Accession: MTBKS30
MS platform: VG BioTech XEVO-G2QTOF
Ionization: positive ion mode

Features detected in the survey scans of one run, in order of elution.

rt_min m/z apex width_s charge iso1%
3.77 197.119 5.9e2 2 - -
3.77 193.050 8.3e2 4 - -
3.77 449.110 8.2e2 1 - -
3.77 603.268 6.2e2 2 2 46
3.77 163.077 5.0e2 4 - -
3.77 195.101 1.3e3 3 1 14
3.77 843.292 8.5e2 1 1 38
3.77 241.108 5.2e2 2 - -
3.77 1211.005 5.1e2 2 - -
3.77 325.114 8.6e2 1 - -
3.77 209.117 8.4e2 3 - -
3.77 1012.926 7.9e2 2 2 151
3.77 503.088 6.4e2 3 1 27
3.77 817.339 1.7e3 2 - -
3.77 117.070 1.3e3 2 - -
3.77 806.407 1.2e3 1 - -
3.77 528.237 9.2e2 3 - -
3.77 813.330 5.0e2 2 - -
3.77 73.029 4.9e2 1 - -
3.78 659.281 1.1e3 3 1 52
3.78 921.421 1.0e3 3 - -
3.78 815.836 9.9e2 2 - -
3.78 217.071 8.6e2 4 - -
3.78 449.105 7.3e2 1 - -
3.78 157.050 5.6e2 2 - -
3.78 1014.447 5.3e2 2 - -
3.78 233.139 1.7e3 4 - -
3.78 557.245 1.4e3 2 1 28
3.78 790.381 1.3e3 2 1 31
3.78 245.138 1.1e3 3 - -
3.78 1014.419 8.4e2 1 2 73
3.78 501.094 6.8e2 2 - -
3.78 1210.527 6.6e2 1 - -
3.78 197.114 5.0e2 1 - -
3.78 115.039 1.6e3 3 - -
3.78 85.028 1.4e3 2 - -
3.78 215.127 8.7e2 3 - -
3.78 818.339 8.4e2 1 1 33
3.78 457.156 1.7e3 2 - -
3.78 277.092 1.4e3 4 - -
3.78 1013.435 1.3e3 1 - -
3.78 657.334 7.2e2 1 - -
3.78 155.106 4.8e2 3 - -
3.78 211.060 1.6e3 3 - -
3.78 174.076 1.4e3 3 - -
3.78 817.328 1.0e3 2 2 72
3.78 428.144 8.1e2 1 - -
3.78 396.194 7.8e2 1 - -
3.78 260.085 6.5e2 3 - -
3.79 435.148 1.2e3 3 1 20
3.79 808.349 8.8e2 2 2 77
3.79 391.124 8.5e2 3 - -
3.79 1210.514 8.0e2 1 2 75
3.79 842.288 1.5e3 3 - -
3.79 441.252 9.2e2 3 - -
3.79 1236.471 8.7e2 3 1 39
3.79 264.152 6.7e2 2 - -
3.79 359.171 6.7e2 3 - -
3.79 223.060 1.5e3 3 - -
3.79 619.747 1.5e3 3 - -
3.79 227.129 7.0e2 2 - -
3.79 177.088 5.9e2 1 - -
3.79 417.173 1.1e3 5 - -
3.79 690.284 7.3e2 1 - -
3.79 325.118 5.7e2 1 - -
3.79 449.099 5.1e2 1 - -
3.80 808.857 6.0e2 2 - -
3.80 501.089 6.7e2 2 1 22
3.80 428.151 4.9e2 1 - -
3.80 843.306 7.0e2 3 - -
3.80 414.220 5.2e2 1 - -
3.80 203.179 7.5e2 1 - -
3.80 197.119 7.4e2 1 - -
3.80 414.165 5.6e2 2 - -
3.80 706.268 6.6e2 1 - -
3.81 620.256 8.3e2 1 - -
3.81 339.110 7.0e2 2 - -
3.81 422.149 5.3e2 1 - -
3.81 449.112 9.9e2 2 1 38
3.81 381.230 9.2e2 2 1 25
3.81 219.174 1.5e3 2 - -
3.81 621.239 5.2e2 1 - -
3.81 201.164 1.3e3 3 1 17
3.81 619.737 9.3e2 1 - -
3.81 438.229 5.4e2 1 - -
3.82 127.039 1.1e3 1 - -
3.82 620.234 5.8e2 0 - -
3.82 203.180 4.9e2 1 - -
3.82 414.162 4.8e2 1 - -
3.82 608.287 6.3e2 1 - -
3.82 339.105 4.9e2 2 - -
3.82 434.142 6.7e2 1 - -
3.82 265.088 5.8e2 1 - -
3.83 163.039 8.1e2 2 - -
3.83 177.055 1.1e3 4 - -
3.85 500.267 5.6e2 1 - -
3.85 371.141 1.1e3 1 - -
3.85 207.105 5.0e2 1 - -
3.86 158.961 9.3e2 4 - -
3.86 189.091 7.7e2 5 - -
3.86 107.085 9.7e2 2 - -
3.86 606.263 7.6e2 1 1 47
3.86 501.274 4.9e2 1 - -
3.86 371.146 1.1e3 2 1 21
3.87 378.247 5.4e2 2 1 23
3.87 500.277 1.6e3 3 - -
3.87 225.165 5.1e2 1 - -
3.87 463.332 5.0e2 1 - -
3.87 423.203 5.0e2 1 - -
3.88 467.236 5.0e2 1 - -
3.88 463.326 5.1e2 3 - -
3.89 327.089 1.6e3 6 - -
3.89 309.078 1.3e3 1 - -
3.89 219.084 6.5e2 3 1 18
3.89 309.081 1.3e3 3 1 23
3.89 467.229 8.5e2 2 - -
3.89 467.223 8.6e2 2 - -
3.89 607.284 6.0e2 1 - -
3.89 625.389 5.0e2 1 - -
3.89 607.277 7.2e2 1 - -
3.90 413.222 8.1e2 1 - -
3.90 608.284 5.0e2 1 - -
3.90 583.221 6.7e2 3 - -
3.90 434.151 9.1e2 3 1 45
3.90 1018.448 5.1e2 1 1 89
3.90 207.099 5.0e2 1 - -
3.90 502.295 4.9e2 0 - -
3.91 1019.473 6.5e2 2 - -
3.91 241.073 5.2e2 1 - -
3.91 395.190 5.2e2 2 - -
3.91 448.104 9.9e2 4 - -
3.91 163.060 9.5e2 3 - -
3.91 500.280 7.8e2 1 1 36
3.91 265.092 5.0e2 2 - -
3.91 441.255 7.6e2 1 - -
3.91 500.271 5.5e2 1 1 51
3.91 624.271 7.8e2 1 1 39
3.91 438.233 5.2e2 1 - -
3.91 133.049 5.1e2 2 - -
3.92 315.142 9.7e2 5 - -
3.92 301.031 9.1e2 1 1 25
3.92 608.275 8.6e2 1 - -
3.92 127.039 8.3e2 3 - -
3.92 145.049 9.4e2 3 - -
3.92 441.247 5.7e2 1 - -
3.92 467.109 7.4e2 1 - -
3.92 215.128 7.0e2 3 - -
3.92 241.069 6.2e2 1 - -
3.92 259.082 1.4e3 2 1 22
3.92 301.035 9.1e2 2 - -
3.92 1020.498 8.6e2 1 - -
3.92 97.028 5.7e2 4 - -
3.92 189.092 4.8e2 2 - -
3.93 1020.484 1.3e3 2 1 44
3.93 609.302 6.9e2 1 - -
3.93 441.255 8.7e2 1 - -
3.93 626.300 1.3e3 3 - -
3.93 406.203 4.9e2 3 - -
3.94 467.108 5.7e2 1 - -
3.94 627.302 7.1e2 1 - -
3.94 301.038 6.2e2 1 - -
3.95 476.188 7.6e2 2 - -
3.95 237.185 5.0e2 2 - -
3.96 422.194 7.8e2 1 - -
3.96 476.196 8.6e2 1 - -
3.96 500.277 7.5e2 3 - -
3.97 774.256 7.8e2 2 - -
3.97 315.146 8.5e2 2 - -
3.97 201.166 7.0e2 1 1 22
3.97 185.080 5.7e2 2 - -
3.98 315.134 4.9e2 1 - -
3.98 139.075 5.0e2 3 - -
3.99 465.104 5.0e2 1 - -
4.00 252.086 9.0e2 2 1 22
4.00 344.150 1.5e3 3 1 26
4.00 135.080 7.7e2 2 - -
4.01 169.086 5.7e2 3 - -
4.01 252.088 7.8e2 2 - -
4.02 611.152 6.1e2 1 - -
4.04 688.264 6.5e2 3 - -
4.05 752.337 7.8e2 1 1 29
4.05 111.020 6.2e2 3 - -
4.05 158.003 5.6e2 5 - -
4.06 158.961 1.1e3 7 - -
4.06 201.161 7.0e2 1 1 22
4.07 182.190 7.2e2 4 - -
4.08 465.109 6.2e2 1 - -
4.08 330.255 6.2e2 1 - -
4.08 303.050 1.6e3 3 - -
4.08 754.447 1.5e3 2 - -
4.08 465.103 8.0e2 3 - -
4.08 575.396 8.0e2 3 1 29
4.08 771.450 6.5e2 2 - -
4.08 293.224 6.3e2 1 - -
4.08 735.431 5.3e2 2 - -
4.08 273.134 5.2e2 2 - -
4.08 378.323 1.3e3 3 - -
4.08 537.358 6.9e2 2 - -
4.08 950.513 5.8e2 1 - -
4.08 754.349 5.0e2 0 - -
